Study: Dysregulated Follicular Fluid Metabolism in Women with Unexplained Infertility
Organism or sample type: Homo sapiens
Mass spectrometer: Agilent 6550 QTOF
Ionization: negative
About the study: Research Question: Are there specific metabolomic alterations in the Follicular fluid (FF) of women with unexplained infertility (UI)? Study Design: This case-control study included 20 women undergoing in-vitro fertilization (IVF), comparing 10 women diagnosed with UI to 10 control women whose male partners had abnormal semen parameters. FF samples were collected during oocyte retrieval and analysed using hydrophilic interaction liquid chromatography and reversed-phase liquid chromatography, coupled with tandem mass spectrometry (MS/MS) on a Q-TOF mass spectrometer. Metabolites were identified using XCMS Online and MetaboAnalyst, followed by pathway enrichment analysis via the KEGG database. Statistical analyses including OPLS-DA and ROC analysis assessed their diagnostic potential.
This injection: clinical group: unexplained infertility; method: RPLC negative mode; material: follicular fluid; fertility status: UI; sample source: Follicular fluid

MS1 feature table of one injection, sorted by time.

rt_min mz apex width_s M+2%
8.22 364.986 3.0e3 98 -
8.22 324.986 2.7e3 47 -
8.22 610.232 2.6e3 15 -
8.22 280.986 2.5e3 30 -
8.22 248.987 2.4e3 39 -
8.22 316.996 2.3e3 44 -
8.22 178.988 2.3e3 178 -
8.22 214.990 2.2e3 168 -
8.22 252.986 2.1e3 119 -
8.22 536.288 2.1e3 33 -
8.22 140.992 1.9e3 141 -
8.22 323.100 1.9e3 15 -
8.22 202.989 1.7e3 198 -
8.27 583.271 6.1e3 29 -
8.27 860.462 5.9e3 21 -
8.27 943.562 4.9e3 21 -
8.27 438.991 4.7e3 99 -
8.27 490.992 4.6e3 124 -
8.27 436.989 4.5e3 104 -
8.27 452.991 4.4e3 127 -
8.27 533.001 4.3e3 169 -
8.27 474.992 4.3e3 123 -
8.27 574.314 4.3e3 29 -
8.27 476.995 4.1e3 122 -
8.27 444.992 4.1e3 108 -
8.27 412.989 4.1e3 117 -
8.27 500.994 4.0e3 125 -
8.27 530.999 4.0e3 225 -
8.27 494.996 3.9e3 90 -
8.27 552.999 3.9e3 147 -
8.27 492.995 3.9e3 161 -
8.27 596.264 3.8e3 24 -
8.27 408.987 3.7e3 74 -
8.27 557.001 3.6e3 162 -
8.27 559.001 3.5e3 137 -
8.27 693.437 3.4e3 33 -
8.27 460.993 3.4e3 155 -
8.27 524.998 3.3e3 114 -
8.27 967.564 3.3e3 17 -
8.27 607.005 3.2e3 194 -
8.27 584.346 3.2e3 20 -
8.27 430.293 3.1e3 57 -
8.27 463.250 3.1e3 64 -
8.27 298.988 3.1e3 232 -
8.27 278.984 2.9e3 178 -
8.27 606.291 2.7e3 27 -
8.27 318.985 2.4e3 41 -
8.27 218.984 2.1e3 143 -
8.27 268.987 2.0e3 60 -
8.27 226.990 1.9e3 145 -
8.27 190.990 1.5e3 170 -
8.34 450.988 5.8e3 78 -
8.34 565.003 5.4e3 111 -
8.34 569.003 4.9e3 104 -
8.34 554.999 4.9e3 88 -
8.34 430.988 4.9e3 106 -
8.34 522.995 4.6e3 85 -
8.34 383.250 4.5e3 20 -
8.34 581.001 4.3e3 191 -
8.34 465.262 4.2e3 51 -
8.34 456.992 4.2e3 147 -
8.34 534.998 4.2e3 99 -
8.34 478.992 4.2e3 64 -
8.34 583.004 4.1e3 130 -
8.34 516.995 4.1e3 172 -
8.34 510.997 4.1e3 218 -
8.34 563.003 4.0e3 206 -
8.34 466.993 4.0e3 233 -
8.34 424.989 3.9e3 74 -
8.34 470.992 3.9e3 101 -
8.34 577.004 3.9e3 162 -
8.34 480.991 3.9e3 84 -
8.34 513.001 3.9e3 230 -
8.34 599.002 3.9e3 130 -
8.34 486.994 3.9e3 122 -
8.34 482.995 3.8e3 134 -
8.34 548.999 3.8e3 210 -
8.34 442.990 3.8e3 126 -
8.34 458.991 3.7e3 138 -
8.34 538.998 3.7e3 209 -
8.34 571.001 3.6e3 144 -
8.34 593.004 3.5e3 187 -
8.34 428.989 3.5e3 119 -
8.34 621.005 3.3e3 128 -
8.34 758.452 2.8e3 17 -
8.34 536.229 2.8e3 13 -
8.34 282.982 2.4e3 90 -
8.34 232.981 2.4e3 175 -
8.34 308.989 2.2e3 104 -
8.34 224.991 2.1e3 124 -
8.34 274.989 2.0e3 151 -
8.34 312.992 1.6e3 27 -
8.39 558.228 5.6e3 17 -
8.39 587.003 5.2e3 74 -
8.39 416.989 4.4e3 118 -
8.39 526.997 4.2e3 111 -
8.39 591.003 4.2e3 105 -
8.39 561.002 4.0e3 141 -
8.39 547.001 4.0e3 162 -
8.39 589.002 3.9e3 178 -
8.39 585.001 3.7e3 150 -
8.39 605.002 3.6e3 182 -
8.39 542.999 3.6e3 128 -
8.39 446.993 3.5e3 133 -
8.39 575.004 3.4e3 108 -
8.39 910.479 3.4e3 27 -
8.39 643.008 3.2e3 33 -
8.39 635.004 3.2e3 115 -
8.39 241.211 2.5e3 20 -
8.39 687.008 2.2e3 36 -
8.39 287.216 2.2e3 28 -
8.39 914.506 2.2e3 16 -
8.39 953.551 2.1e3 13 -
8.39 475.304 1.9e3 39 -
8.39 470.285 1.8e3 17 -
8.44 331.220 4.7e3 20 -
8.44 472.994 4.5e3 168 -
8.44 566.999 4.4e3 93 -
8.44 462.995 4.1e3 149 -
8.44 528.999 4.1e3 133 -
8.44 468.990 4.1e3 102 -
8.44 597.005 4.0e3 121 -
8.44 613.004 3.8e3 185 -
8.44 520.995 3.6e3 108 -
8.44 603.003 3.6e3 146 -
8.44 595.005 3.5e3 156 -
8.44 729.446 3.5e3 37 -
8.44 638.320 3.4e3 19 -
8.44 631.005 3.4e3 172 -
8.44 662.319 2.6e3 23 -
8.44 957.581 2.4e3 13 -
8.44 638.252 2.3e3 16 -
8.44 912.490 2.3e3 19 -
8.44 977.549 2.2e3 13 -
8.44 945.576 1.9e3 17 -
8.44 257.207 1.7e3 23 -
8.49 579.004 4.2e3 124 -
8.49 488.993 3.9e3 224 -
8.49 617.004 3.8e3 115 -
8.49 325.212 3.7e3 30 -
8.49 611.006 3.3e3 119 -
8.49 333.110 3.2e3 54 -
8.49 343.221 2.9e3 50 -
8.49 950.631 2.7e3 20 -
8.49 320.992 2.3e3 30 -
8.49 808.468 1.8e3 16 -
8.56 619.006 4.8e3 103 -
8.56 601.007 4.5e3 80 -
8.56 816.474 4.2e3 26 -
8.56 506.995 4.0e3 227 -
8.56 407.274 3.9e3 63 -
8.56 395.252 3.5e3 40 -
8.56 641.009 3.2e3 141 -
8.56 639.010 3.1e3 111 -
8.56 569.265 3.0e3 43 -
8.56 653.009 2.8e3 112 -
8.56 814.548 2.2e3 20 -
8.56 585.323 2.1e3 27 -
8.61 561.321 5.8e3 30 -
8.61 790.548 3.9e3 27 -
8.61 760.469 3.6e3 30 -
8.61 661.012 3.3e3 125 -
8.61 623.005 3.2e3 190 -
8.61 625.008 3.1e3 128 -
8.61 659.011 3.1e3 125 -
8.61 492.301 3.0e3 43 -
8.61 675.015 2.9e3 100 -
8.61 671.012 2.8e3 126 -
8.61 677.011 2.8e3 119 -
8.61 441.255 2.7e3 71 -
8.61 656.307 2.0e3 23 -
8.61 344.990 1.7e3 23 -
8.61 593.269 1.6e3 23 -
8.61 411.246 1.6e3 14 -
8.66 629.009 4.0e3 109 -
8.66 615.006 4.0e3 126 -
8.66 605.297 3.8e3 20 -
8.66 647.008 3.7e3 124 -
8.66 573.001 3.7e3 196 -
8.66 657.009 3.1e3 178 -
8.66 643.009 3.1e3 98 -
8.66 693.015 2.9e3 107 -
8.66 667.010 2.8e3 109 -
8.66 840.564 2.5e3 27 -
8.72 457.310 5.5e3 34 -
8.72 816.565 4.7e3 27 -
8.72 651.009 3.7e3 109 -
8.72 998.610 3.5e3 40 -
8.72 357.214 2.8e3 23 -
8.72 382.290 1.7e3 20 -
8.77 792.476 4.7e3 40 -
8.77 633.009 3.6e3 134 -
8.77 342.260 3.4e3 27 -
8.77 324.989 2.0e3 37 -
8.77 381.214 1.8e3 17 -
8.77 307.199 1.7e3 17 -
8.84 766.550 6.2e3 27 -
8.84 333.213 3.9e3 34 -
8.84 443.306 3.6e3 33 -
8.84 225.218 3.1e3 24 -
8.84 830.491 1.9e3 27 -
8.84 275.164 1.6e3 30 -
8.89 792.565 5.5e3 30 -
8.89 277.212 4.1e3 30 -
8.89 673.013 2.8e3 132 -
8.89 607.321 2.0e3 20 -
8.89 426.994 1.8e3 27 -
8.94 312.250 3.3e3 23 -
8.94 649.007 3.0e3 113 -
8.94 497.340 1.5e3 17 -
9.00 637.005 3.6e3 189 -
9.00 441.249 3.5e3 27 -
9.00 665.012 3.1e3 115 -
9.00 368.275 2.1e3 20 -
9.00 908.625 2.0e3 13 -
9.06 359.230 6.0e3 30 -
9.06 413.300 5.3e3 43 -
9.06 695.013 3.0e3 116 -
9.06 361.231 2.7e3 20 -
9.06 699.013 2.4e3 63 -
9.06 570.335 1.5e3 23 -
9.11 842.581 5.7e3 23 -
9.11 818.580 5.2e3 30 -
9.11 774.555 3.8e3 23 -
9.11 683.013 3.3e3 128 -
9.11 679.013 3.2e3 116 -
9.11 931.604 3.2e3 26 -
9.11 438.290 3.2e3 17 -
9.11 681.010 3.2e3 116 -
9.11 386.233 3.1e3 30 -
9.11 703.017 2.4e3 90 -
9.11 377.265 2.0e3 17 -
9.17 371.254 4.7e3 27 -
9.17 389.263 3.7e3 36 -
9.17 453.315 3.4e3 20 -
9.17 999.628 3.4e3 56 -
9.17 338.264 3.1e3 26 -
9.17 798.555 1.8e3 13 -
9.22 669.009 3.6e3 109 -
9.22 936.657 3.6e3 20 -
9.22 701.013 3.2e3 101 -
9.22 715.016 3.0e3 106 -
9.22 697.013 3.0e3 86 -
9.22 477.316 2.9e3 33 -
9.22 691.015 2.8e3 118 -
9.22 285.238 2.5e3 34 -
9.22 957.622 2.5e3 17 -
9.22 705.014 2.3e3 100 -
9.22 717.019 2.1e3 77 -
9.27 794.581 6.1e3 23 -
9.27 864.492 5.4e3 66 -
9.27 563.336 3.9e3 65 -
9.27 663.009 3.2e3 115 -
9.27 655.007 3.0e3 178 -
9.27 713.014 2.6e3 93 -
9.27 689.017 2.5e3 88 -
9.27 707.017 2.5e3 102 -
9.27 725.018 2.4e3 83 -
9.27 433.290 2.4e3 43 -
9.27 352.280 2.2e3 23 -
9.27 749.021 1.9e3 47 -
9.33 455.366 6.2e3 32 -
9.33 305.243 5.8e3 39 -
9.33 421.221 5.5e3 32 -
9.33 409.290 5.3e3 42 -
9.33 832.508 5.0e3 29 -
9.33 820.595 4.1e3 23 -
9.33 687.010 2.9e3 109 -
9.33 445.231 2.8e3 33 -
9.33 535.301 2.8e3 53 -
9.33 711.014 2.8e3 111 -
9.33 348.990 2.5e3 46 -
9.33 709.015 2.5e3 122 -
9.33 741.021 2.1e3 59 -
9.33 747.020 2.1e3 72 -
9.33 773.024 1.9e3 43 -
9.39 335.230 5.7e3 25 -
9.39 624.299 5.6e3 25 -
9.39 846.522 5.3e3 25 -
9.39 373.269 4.6e3 25 -
9.39 634.326 3.9e3 27 -
9.39 102.954 3.6e3 58 -
9.39 459.306 3.3e3 43 -
9.39 362.235 3.2e3 29 -
9.39 575.003 2.8e3 135 -
9.39 269.244 2.7e3 26 -
9.39 478.996 2.6e3 42 -
9.39 539.328 2.6e3 42 -
9.39 719.013 2.4e3 108 -
9.39 302.983 2.3e3 15 -
9.39 346.991 2.2e3 23 -
9.39 743.020 2.2e3 82 -
9.39 739.022 2.2e3 60 -
9.39 731.014 2.0e3 83 -
9.39 793.023 2.0e3 55 -
9.39 280.980 2.0e3 23 -
9.43 361.245 6.2e3 19 -
9.43 457.345 5.1e3 16 -
9.43 614.268 4.9e3 15 -
9.43 425.323 4.7e3 23 -
9.43 571.283 4.6e3 36 -
9.43 354.296 4.3e3 26 -
9.43 416.068 3.5e3 19 -
9.43 418.066 3.4e3 13 -
9.43 423.306 3.3e3 27 -
9.43 550.347 3.0e3 26 -
9.43 538.263 2.9e3 15 -
9.43 363.243 2.7e3 15 -
9.43 385.327 2.6e3 17 -
9.43 475.256 2.6e3 27 -
9.43 308.993 2.5e3 29 -
9.43 729.015 2.4e3 98 -
9.43 723.017 2.3e3 100 -
9.43 386.991 2.1e3 43 -
9.43 761.021 2.1e3 40 -
9.43 755.021 2.0e3 59 -
9.49 444.082 5.3e3 26 -
9.49 469.338 3.3e3 22 -
9.49 381.277 3.3e3 23 -
9.49 397.200 3.2e3 48 -
9.49 405.296 3.2e3 26 -
9.49 549.371 3.1e3 43 -
9.49 296.993 2.1e3 46 -
9.49 534.998 2.1e3 23 -
9.55 442.082 5.4e3 23 -
9.55 368.312 4.6e3 26 -
9.55 380.311 3.5e3 20 -
9.55 426.297 3.5e3 23 -
9.59 375.284 5.5e3 26 -
9.59 313.233 4.5e3 26 -
9.59 447.247 4.1e3 29 -
9.59 388.248 3.7e3 29 -
9.59 667.308 3.3e3 13 -
9.59 804.601 3.0e3 13 -
9.59 520.332 2.8e3 20 -
9.59 410.233 2.2e3 36 -
9.65 381.227 5.0e3 35 -
9.65 351.284 4.4e3 20 -
9.65 637.300 3.4e3 20 -
9.65 956.589 2.7e3 17 -
9.71 623.309 5.7e3 58 -
9.71 355.261 5.6e3 26 -
9.71 987.672 5.1e3 23 -
9.71 986.692 3.3e3 26 -
9.71 691.389 2.5e3 14 -
9.76 892.523 5.7e3 38 -
9.76 307.259 3.6e3 20 -
9.76 402.296 3.3e3 17 -
9.76 425.254 3.1e3 29 -
9.76 685.012 2.5e3 113 -
9.82 413.357 5.6e3 19 -
9.82 988.703 4.8e3 32 -
9.82 647.311 3.5e3 33 -
9.82 432.313 2.9e3 26 -
9.82 455.323 2.4e3 23 -
9.82 765.020 2.2e3 76 -
9.88 487.335 5.9e3 48 -
9.88 439.226 5.6e3 28 -
9.88 687.255 5.5e3 26 -
9.88 428.314 5.0e3 22 -
9.88 459.243 4.4e3 39 -
9.88 688.267 2.9e3 16 -
9.88 727.016 2.3e3 98 -
9.92 415.220 5.6e3 42 -
9.92 990.720 4.8e3 28 -
9.92 503.344 4.2e3 15 -
9.92 555.416 4.1e3 32 -
9.92 551.385 4.1e3 58 -
9.92 497.376 4.0e3 16 -
9.92 353.209 3.7e3 31 -
9.92 751.013 2.6e3 52 -
9.92 787.010 2.2e3 22 -
9.92 783.016 2.1e3 26 -
9.98 435.245 6.1e3 34 -
9.98 309.275 5.4e3 25 -
9.98 676.258 4.0e3 15 -
9.98 399.323 3.3e3 12 -
9.98 474.997 2.7e3 108 -
9.98 775.010 2.4e3 16 -
9.98 745.016 2.3e3 88 -
10.03 483.309 6.2e3 12 -
10.03 435.206 6.1e3 31 -
10.03 359.289 5.6e3 24 -
10.03 403.352 5.2e3 16 -
10.03 574.341 4.6e3 19 -
10.03 620.384 3.0e3 18 -
10.03 398.995 2.9e3 108 -
10.03 282.978 2.8e3 44 -
10.03 610.357 2.7e3 13 -
10.03 246.995 2.7e3 95 -
10.03 224.993 2.5e3 31 -
10.07 529.355 4.5e3 24 -
10.07 419.345 4.4e3 18 -
10.07 590.251 3.9e3 56 -
10.07 441.237 3.2e3 18 -
10.07 336.991 3.0e3 114 -
10.07 178.990 3.0e3 56 -
10.07 438.991 2.6e3 108 -
10.07 354.992 2.6e3 80 -
10.07 408.991 2.5e3 102 -
